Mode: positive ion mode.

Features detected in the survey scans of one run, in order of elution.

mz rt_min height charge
269.092 13.51 2.1e1 -
893.461 13.51 2.0e1 -
263.237 13.53 2.6e1 -
141.962 13.54 3.2e1 -
290.612 13.55 6.9e1 -
917.508 13.55 4.4e1 -
527.239 13.55 3.3e1 -
270.593 13.55 3.2e1 -
443.331 13.55 5.4e1 -
140.996 13.55 4.0e1 -
154.971 13.55 3.1e1 -
542.192 13.55 3.0e1 -
158.961 13.55 2.6e1 -
101.069 13.55 2.6e1 -
1021.444 13.56 3.8e1 -
115.968 13.56 2.9e1 -
269.102 13.56 2.3e1 -
243.879 13.58 2.1e1 -
291.604 13.59 3.0e1 -
987.517 13.60 6.4e1 -
536.185 13.60 5.0e1 -
580.203 13.60 2.9e1 -
893.484 13.60 2.6e1 -
302.980 13.61 8.7e1 -
537.185 13.61 6.3e1 -
491.273 13.61 6.0e1 -
304.975 13.61 3.6e1 -
271.099 13.61 4.8e1 -
507.261 13.61 3.5e1 -
443.336 13.62 4.5e1 -
527.228 13.62 3.5e1 -
184.985 13.63 7.1e1 -
1021.457 13.63 4.8e1 -
967.542 13.63 2.2e1 -
291.611 13.64 4.1e1 -
1022.435 13.64 2.4e1 -
291.104 13.64 2.2e1 -
541.190 13.65 8.7e1 -
538.187 13.65 3.4e1 -
511.225 13.66 5.5e1 -
302.977 13.66 9.3e1 -
448.251 13.66 7.6e1 -
290.608 13.66 7.4e1 -
271.094 13.66 5.1e1 -
1023.442 13.66 2.6e1 -
578.193 13.67 7.3e1 1
639.121 13.67 2.6e1 -
987.509 13.68 7.1e1 -
277.216 13.68 4.8e1 -
457.226 13.68 3.5e1 -
917.511 13.68 2.9e1 -
607.231 13.69 3.8e1 -
333.134 13.69 2.5e1 -
141.983 13.70 3.3e1 -
304.969 13.71 4.0e1 -
457.231 13.71 3.5e1 -
376.318 13.72 4.6e1 -
115.963 13.72 3.9e1 -
291.109 13.72 2.6e1 -
947.538 13.72 2.3e1 -
512.227 13.72 2.9e1 -
377.327 13.72 2.7e1 -
182.962 13.73 4.9e1 -
509.282 13.73 4.2e1 -
300.977 13.74 2.3e1 -
269.095 13.74 2.0e1 -
580.202 13.76 3.9e1 -
511.732 13.76 2.3e1 -
443.341 13.77 3.4e1 -
543.183 13.77 2.2e1 -
691.407 13.77 2.0e1 -
545.371 13.77 2.0e1 -
473.356 13.77 3.1e1 -
524.367 13.78 6.3e1 -
141.001 13.78 3.4e1 -
304.973 13.79 4.3e1 -
917.515 13.79 3.3e1 -
711.193 13.79 3.2e1 -
154.965 13.80 2.2e1 -
291.607 13.81 3.5e1 -
747.424 13.81 3.4e1 1
290.605 13.82 7.0e1 -
536.185 13.82 3.8e1 -
112.517 13.82 3.6e1 -
399.306 13.82 3.2e1 -
545.394 13.82 2.3e1 -
271.091 13.83 5.3e1 -
487.357 13.83 2.8e1 -
580.213 13.83 2.8e1 -
537.189 13.83 5.7e1 -
223.988 13.83 4.4e1 -
313.261 13.84 5.1e1 -
429.316 13.84 3.5e1 -
110.017 13.84 2.4e1 -
300.977 13.84 2.2e1 -
338.273 13.84 2.1e1 -
467.276 13.84 2.1e1 -
966.545 13.85 6.4e1 -
140.996 13.85 4.1e1 -
988.509 13.85 3.4e1 -
291.114 13.85 2.4e1 -
1023.451 13.85 2.2e1 -
1019.453 13.85 2.1e1 -
304.979 13.86 3.6e1 -
947.517 13.87 2.1e1 -
158.963 13.88 2.2e1 -
452.406 13.88 2.1e1 -
507.257 13.88 2.5e1 -
270.599 13.89 3.0e1 -
541.181 13.90 7.1e1 -
291.610 13.90 2.8e1 -
263.235 13.90 2.4e1 -
540.186 13.91 5.3e1 -
223.990 13.91 3.6e1 -
137.967 13.91 2.1e1 -
641.102 13.92 2.5e1 -
580.208 13.93 2.4e1 -
538.188 13.93 2.0e1 3
448.245 13.94 4.5e1 -
101.071 13.94 2.9e1 -
165.993 13.94 2.0e1 -
290.605 13.95 3.6e1 -
457.235 13.95 2.8e1 -
154.968 13.95 2.5e1 -
184.984 13.97 7.1e1 -
138.971 13.97 2.0e1 -
537.182 13.98 3.8e1 -
186.977 13.98 3.4e1 -
145.956 13.99 3.2e1 -
483.276 14.00 4.7e1 -
115.967 14.00 2.7e1 -
592.579 14.04 2.1e1 -
139.988 14.05 9.4e1 -
485.110 14.05 2.7e1 -
165.989 14.05 2.0e1 -
140.994 14.05 4.2e1 -
158.964 14.06 2.0e1 -
184.988 14.07 7.9e1 -
111.519 14.07 5.8e1 -
487.342 14.09 2.8e1 -
399.305 14.09 2.6e1 1
575.419 14.09 2.1e1 -
374.304 14.10 4.6e1 -
352.325 14.10 5.0e1 -
487.364 14.10 3.2e1 -
352.317 14.11 4.1e1 -
417.232 14.11 4.1e1 -
332.141 14.11 3.0e1 -
355.280 14.11 2.9e1 -
182.962 14.12 6.6e1 -
339.146 14.13 2.0e1 -
333.150 14.15 5.3e1 -
261.219 14.15 4.2e1 -
101.073 14.15 2.9e1 -
610.386 14.15 2.6e1 -
235.170 14.15 2.1e1 -
443.337 14.17 3.1e1 -
399.312 14.18 2.9e1 -
492.457 14.18 2.1e1 -
482.430 14.19 2.3e1 -
549.423 14.20 3.7e1 -
154.964 14.20 2.6e1 -
711.464 14.21 5.3e1 -
735.451 14.21 2.7e1 -
138.969 14.21 2.2e1 -
494.460 14.22 2.0e1 -
712.450 14.23 2.2e1 -
534.492 14.23 2.2e1 -
335.255 14.23 2.1e1 -
734.450 14.24 7.2e1 -
337.276 14.24 3.3e1 -
550.521 14.24 2.0e1 -
497.310 14.25 2.6e1 -
140.993 14.26 5.1e1 -
115.964 14.26 2.9e1 -
417.233 14.26 2.9e1 -
142.988 14.26 2.4e1 -
355.280 14.27 3.0e1 -
143.960 14.27 7.4e1 -
616.415 14.27 2.4e1 -
600.421 14.27 2.3e1 -
617.416 14.29 4.1e1 -
145.953 14.29 2.9e1 -
141.981 14.30 5.2e1 -
243.885 14.30 4.9e1 -
633.410 14.30 4.5e1 -
478.442 14.30 2.3e1 -
184.985 14.32 7.9e1 -
263.235 14.32 2.7e1 -
111.520 14.32 7.5e1 -
599.398 14.32 3.2e1 1
101.070 14.34 3.3e1 -
492.448 14.35 3.2e1 -
526.425 14.35 2.7e1 -
115.966 14.35 2.7e1 -
417.241 14.35 2.2e1 -
399.310 14.36 4.9e1 -
443.325 14.36 4.6e1 -
186.980 14.36 4.0e1 -
506.464 14.36 2.8e1 -
524.517 14.37 2.1e1 -
518.463 14.39 2.0e1 -
355.285 14.40 3.4e1 -
115.960 14.42 2.8e1 -
466.436 14.42 2.8e1 -
636.625 14.42 2.1e1 -
182.962 14.43 7.0e1 -
140.995 14.43 5.3e1 -
141.984 14.43 4.2e1 -
632.601 14.43 2.3e1 -
245.885 14.43 2.1e1 -
290.610 14.43 2.6e1 -
243.889 14.44 4.2e1 -
507.266 14.44 2.7e1 -
487.361 14.44 2.5e1 -
578.564 14.44 2.4e1 -
142.993 14.45 2.4e1 -
566.573 14.46 2.2e1 -
143.961 14.48 6.9e1 -
270.596 14.48 3.6e1 -
506.472 14.48 2.7e1 -
480.461 14.49 3.4e1 -
478.434 14.49 2.7e1 -
554.566 14.49 2.3e1 -
527.238 14.50 4.6e1 -
101.073 14.50 3.3e1 -
580.226 14.50 2.1e1 -
241.894 14.50 2.0e1 -
532.477 14.51 2.4e1 -
270.593 14.52 3.7e1 -
113.015 14.52 3.2e1 -
538.537 14.52 2.7e1 -
504.448 14.52 2.2e1 -
312.260 14.53 5.2e1 -
494.474 14.53 3.0e1 -
542.183 14.53 2.9e1 -
522.509 14.53 2.7e1 -
480.452 14.54 3.8e1 -
115.966 14.54 3.3e1 -
609.175 14.54 2.0e1 -
271.097 14.55 5.8e1 -
592.573 14.55 2.7e1 -
641.126 14.55 2.2e1 -
290.609 14.56 4.2e1 -
478.445 14.56 2.7e1 -
511.223 14.56 2.6e1 -
269.103 14.56 2.0e1 -
223.988 14.57 4.8e1 -
552.546 14.57 2.5e1 -
142.990 14.57 2.5e1 -
591.556 14.57 2.0e1 -
484.275 14.57 2.0e1 -
507.261 14.58 4.4e1 -
536.186 14.58 3.2e1 -
468.461 14.58 3.2e1 -
291.614 14.58 2.4e1 -
454.440 14.58 2.1e1 -
270.598 14.59 4.6e1 -
966.525 14.59 3.7e1 -
562.534 14.59 2.4e1 -
618.587 14.59 2.4e1 -
546.491 14.59 2.0e1 -
506.475 14.60 4.2e1 -
502.220 14.60 2.7e1 -
115.963 14.60 2.7e1 -
524.521 14.60 2.6e1 -
257.270 14.60 4.9e1 -
988.532 14.60 3.5e1 -
511.229 14.60 3.4e1 2
186.986 14.60 2.9e1 -
616.577 14.60 2.1e1 -
578.556 14.61 2.6e1 -
498.494 14.61 2.4e1 -
527.238 14.62 6.9e1 -
468.452 14.62 3.1e1 -
433.235 14.62 3.1e1 -
503.217 14.62 2.1e1 2
1021.459 14.63 3.4e1 -
542.186 14.63 2.9e1 -
483.272 14.65 7.2e1 -
594.603 14.65 3.2e1 -
639.127 14.65 3.1e1 -
576.544 14.65 2.6e1 -
634.626 14.65 2.5e1 -
482.475 14.65 4.0e1 -
478.436 14.65 2.5e1 -
550.529 14.66 2.8e1 -
1022.446 14.66 2.1e1 -
541.189 14.67 9.4e1 -
186.977 14.67 3.3e1 -
668.338 14.67 2.3e1 -
492.461 14.68 3.6e1 -
618.591 14.68 3.1e1 -
606.583 14.68 2.6e1 -
737.368 14.68 2.5e1 -
636.299 14.68 2.1e1 -
496.483 14.69 4.3e1 -
578.570 14.69 3.1e1 -
504.467 14.69 3.0e1 -
641.116 14.69 2.6e1 -
685.112 14.69 2.5e1 -
1021.449 14.70 3.6e1 -
732.445 14.70 3.5e1 -
578.190 14.71 6.2e1 -
468.452 14.71 4.1e1 -
543.188 14.71 3.4e1 -
731.429 14.71 7.5e1 -
568.570 14.71 3.4e1 -
145.953 14.71 3.4e1 -
546.513 14.71 3.0e1 -
508.501 14.72 4.8e1 -
484.276 14.72 2.4e1 -
454.433 14.72 2.0e1 -
540.193 14.73 6.4e1 -
508.267 14.73 2.5e1 -
528.235 14.73 2.3e1 -
619.594 14.73 2.0e1 -
987.502 14.74 5.9e1 -
534.502 14.74 4.0e1 1
532.487 14.74 3.0e1 -
506.462 14.75 4.5e1 -
967.524 14.75 2.1e1 -
987.517 14.76 7.4e1 -
966.543 14.76 4.5e1 -
302.980 14.76 3.6e1 -
537.193 14.76 3.6e1 1
498.505 14.76 2.2e1 -
507.477 14.76 2.2e1 -
639.113 14.76 3.6e1 -
652.655 14.76 2.1e1 -
223.988 14.77 5.3e1 -
290.613 14.77 3.7e1 2
596.612 14.77 2.0e1 -
1021.450 14.78 4.3e1 -
560.524 14.78 3.0e1 -
588.562 14.78 2.4e1 -
443.329 14.78 2.2e1 -
989.528 14.79 3.9e1 -
516.457 14.79 2.1e1 -
452.427 14.79 2.0e1 -
586.543 14.79 2.0e1 -
186.982 14.80 3.4e1 -
602.554 14.80 2.6e1 -
553.556 14.80 2.3e1 -
630.591 14.80 2.2e1 -
506.470 14.81 5.0e1 -
524.515 14.81 4.7e1 -
115.966 14.81 2.6e1 -
567.568 14.81 2.2e1 -
605.584 14.81 2.0e1 -
648.643 14.82 2.8e1 -
580.212 14.82 2.8e1 -
454.446 14.82 2.5e1 -
650.668 14.82 2.4e1 -
664.657 14.82 2.0e1 -
521.487 14.83 2.6e1 -
540.189 14.84 7.6e1 -
537.186 14.84 3.4e1 -
622.619 14.84 3.3e1 -
468.456 14.84 3.3e1 -
685.119 14.84 3.3e1 -
484.491 14.84 2.9e1 -
284.916 14.84 2.0e1 -
578.557 14.85 3.8e1 -
470.469 14.85 2.6e1 -
271.096 14.86 5.8e1 -
518.470 14.86 3.8e1 -
678.682 14.86 2.4e1 -
552.547 14.87 5.2e1 -
496.483 14.87 5.0e1 -
534.495 14.87 4.8e1 -
639.123 14.87 3.7e1 -
618.590 14.87 3.7e1 -
521.206 14.87 2.4e1 -
642.582 14.87 2.2e1 -
522.502 14.87 5.9e1 -
576.551 14.87 4.3e1 -
608.604 14.87 3.7e1 -
607.191 14.87 3.5e1 -
1009.504 14.87 3.2e1 1
512.222 14.87 2.5e1 -
141.984 14.88 5.5e1 -
520.493 14.88 4.3e1 -
526.527 14.88 2.9e1 -
482.466 14.89 4.9e1 -
550.528 14.89 4.4e1 -
433.236 14.89 3.2e1 -
586.530 14.89 2.3e1 -
614.559 14.89 2.0e1 -
634.627 14.90 3.5e1 1
142.993 14.90 3.0e1 -
574.533 14.90 2.6e1 -
558.516 14.90 2.2e1 -
516.451 14.90 2.0e1 -
539.535 14.91 3.2e1 -
632.609 14.91 2.9e1 -
182.961 14.92 7.4e1 -
283.282 14.92 5.2e1 -
604.576 14.92 3.9e1 -
639.121 14.92 3.3e1 -
